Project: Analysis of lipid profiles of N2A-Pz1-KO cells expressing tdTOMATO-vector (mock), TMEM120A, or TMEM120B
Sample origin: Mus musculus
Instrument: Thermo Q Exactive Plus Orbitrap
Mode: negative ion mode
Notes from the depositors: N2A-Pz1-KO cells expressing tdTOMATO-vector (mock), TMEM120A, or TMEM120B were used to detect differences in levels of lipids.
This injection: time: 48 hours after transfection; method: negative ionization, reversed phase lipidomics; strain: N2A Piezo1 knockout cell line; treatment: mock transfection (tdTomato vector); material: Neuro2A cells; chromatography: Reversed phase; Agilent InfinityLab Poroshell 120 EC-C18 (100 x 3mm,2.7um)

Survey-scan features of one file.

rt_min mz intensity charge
14.35 733.585 1.7e5 -
14.35 882.661 1.2e5 -
14.35 627.551 1.2e5 -
14.35 735.578 1.1e5 -
14.35 798.594 1.0e5 -
14.35 611.573 7.2e4 -
14.35 821.632 6.0e4 -
14.35 316.907 4.2e4 -
14.36 825.605 1.1e5 -
14.36 996.653 5.9e4 -
14.36 601.525 4.7e4 -
14.36 225.150 4.7e4 -
14.37 883.665 1.2e5 -
14.37 537.488 1.1e5 1
14.37 648.571 6.1e4 -
14.37 215.092 4.2e4 -
14.37 835.619 3.1e5 -
14.37 813.584 1.3e5 -
14.37 640.524 7.4e4 -
14.37 495.441 6.4e4 -
14.37 389.289 6.1e4 -
14.37 811.603 5.7e4 -
14.37 702.605 4.6e4 -
14.37 664.588 4.5e4 -
14.38 874.701 1.7e5 -
14.38 786.604 1.1e5 -
14.38 804.594 6.5e4 -
14.38 885.553 5.8e4 -
14.38 624.919 5.6e4 -
14.38 741.645 5.1e4 -
14.38 445.063 4.7e4 -
14.39 847.684 3.0e5 -
14.39 714.598 1.0e5 -
14.39 717.581 9.1e4 -
14.39 645.558 5.9e4 -
14.39 695.548 5.5e4 -
14.39 509.457 5.0e4 -
14.40 812.581 2.9e5 -
14.40 850.648 2.1e5 -
14.40 675.667 1.9e5 1
14.40 820.646 1.5e5 -
14.40 836.625 1.5e5 1
14.40 931.646 4.7e4 -
14.40 654.495 4.2e4 -
14.41 759.600 5.4e4 -
14.41 201.113 4.9e4 -
14.42 639.521 1.3e5 -
14.42 940.666 9.6e4 -
14.42 501.413 8.2e4 -
14.42 427.054 6.5e4 -
14.42 925.675 6.4e4 -
14.42 527.395 6.4e4 -
14.42 361.257 5.3e4 -
14.42 878.669 5.2e4 -
14.42 821.632 4.4e4 -
14.42 976.666 4.3e4 -
14.43 723.579 7.6e4 -
14.43 747.575 6.3e4 -
14.43 297.280 5.9e4 -
14.43 289.032 5.9e4 -
14.43 743.597 5.8e4 -
14.43 910.656 5.0e4 -
14.43 781.597 2.4e5 -
14.43 953.698 2.1e5 -
14.43 629.547 1.4e5 -
14.43 690.572 8.2e4 -
14.43 663.533 6.4e4 -
14.43 814.586 6.3e4 -
14.43 629.516 6.2e4 -
14.43 878.592 4.2e4 -
14.43 807.590 4.2e4 -
14.44 774.594 1.7e5 -
14.44 573.435 1.7e5 1
14.44 630.541 9.7e4 1
14.44 583.494 7.7e4 -
14.44 826.609 6.0e4 -
14.44 255.160 4.6e4 -
14.44 709.563 4.1e4 -
14.45 936.672 1.9e5 1
14.45 851.617 1.3e5 -
14.45 933.708 1.3e5 -
14.45 847.649 1.0e5 -
14.45 749.596 5.3e4 -
14.45 941.669 5.3e4 -
14.45 242.221 4.9e4 -
14.46 934.713 2.0e5 -
14.46 457.407 1.7e5 -
14.46 1032.760 1.1e5 1
14.46 810.607 6.4e4 -
14.46 999.573 6.3e4 -
14.46 897.709 5.2e4 -
14.46 768.593 4.7e4 -
14.47 628.544 3.0e5 -
14.47 477.392 1.5e5 -
14.47 954.701 1.1e5 -
14.47 838.598 7.2e4 -
14.47 854.593 6.5e4 -
14.47 431.366 5.1e4 -
14.47 853.615 4.7e4 -
14.48 924.672 1.1e5 -
14.48 343.285 4.9e4 -
14.48 456.411 4.8e4 -
14.49 397.396 2.2e5 -
14.49 737.594 1.2e5 1
14.49 878.635 1.0e5 -
14.49 226.058 8.7e4 -
14.49 746.572 6.7e4 -
14.49 690.541 6.6e4 -
14.49 286.000 5.0e4 -
14.50 227.054 1.8e5 -
14.50 604.479 9.1e4 -
14.50 856.692 9.1e4 -
14.50 963.693 6.8e4 -
14.50 1129.593 6.7e4 -
14.50 852.612 5.6e4 -
14.50 938.678 4.6e4 -
14.50 666.539 4.2e4 -
14.50 830.593 4.1e4 -
14.50 496.437 2.8e5 1
14.50 654.559 2.0e5 -
14.50 850.614 1.7e5 -
14.50 583.567 8.1e4 -
14.50 863.568 6.1e4 -
14.50 804.578 5.4e4 -
14.51 903.681 1.1e5 -
14.51 690.554 6.6e4 -
14.51 701.569 6.2e4 -
14.51 785.609 5.7e4 -
14.51 664.588 5.0e4 -
14.52 744.591 2.2e5 1
14.52 603.476 2.0e5 -
14.52 982.676 1.9e5 1
14.52 672.530 1.6e5 1
14.52 747.724 1.6e5 -
14.52 689.537 1.6e5 -
14.52 674.503 1.4e5 -
14.52 800.609 1.2e5 -
14.52 670.531 1.2e5 -
14.52 903.647 8.8e4 1
14.52 699.579 7.1e4 -
14.52 928.685 5.9e4 -
14.52 719.729 4.8e4 -
14.52 690.605 4.7e4 -
14.53 877.632 2.1e5 -
14.53 884.678 1.2e5 1
14.53 540.463 1.2e5 -
14.53 478.471 1.1e5 -
14.53 821.649 8.1e4 -
14.53 636.593 7.5e4 -
14.53 909.681 5.5e4 -
14.53 926.612 5.3e4 -
14.53 522.452 5.3e4 -
14.53 726.546 4.6e4 -
14.53 204.940 4.2e4 -
14.54 665.536 1.2e5 -
14.54 463.452 8.9e4 -
14.54 605.472 6.1e4 -
14.54 881.612 4.4e4 -
14.55 714.598 1.8e5 -
14.55 716.556 1.3e5 -
14.55 740.620 1.0e5 -
14.55 431.337 8.6e4 -
14.55 1011.766 5.2e4 -
14.55 488.382 4.8e4 -
14.55 468.247 4.5e4 -
14.55 857.696 4.3e4 -
14.55 834.530 4.1e4 -
14.56 477.467 2.4e5 -
14.56 927.692 2.0e5 -
14.56 696.548 1.5e5 -
14.56 766.638 1.4e5 1
14.56 748.730 9.1e4 -
14.56 866.631 5.5e4 -
14.56 941.698 5.3e4 -
14.56 821.568 5.1e4 -
14.56 624.919 4.6e4 -
14.56 822.603 3.0e5 1
14.56 630.495 2.6e5 1
14.56 680.577 2.3e5 -
14.56 727.553 2.1e5 -
14.56 783.613 1.4e5 -
14.56 876.629 8.0e4 -
14.56 885.709 7.5e4 -
14.56 366.270 5.9e4 -
14.56 701.522 5.9e4 -
14.56 807.590 5.3e4 -
14.56 225.150 4.5e4 -
14.57 788.618 1.6e5 -
14.57 631.488 1.2e5 -
14.57 724.647 1.0e5 -
14.57 811.622 9.5e4 -
14.57 962.690 9.0e4 -
14.57 754.659 4.7e4 -
14.57 575.502 4.5e4 -
14.57 298.156 4.4e4 -
14.58 926.688 3.4e5 -
14.58 666.604 2.9e5 -
14.58 787.611 1.6e5 -
14.58 239.129 1.1e5 -
14.58 447.421 9.5e4 -
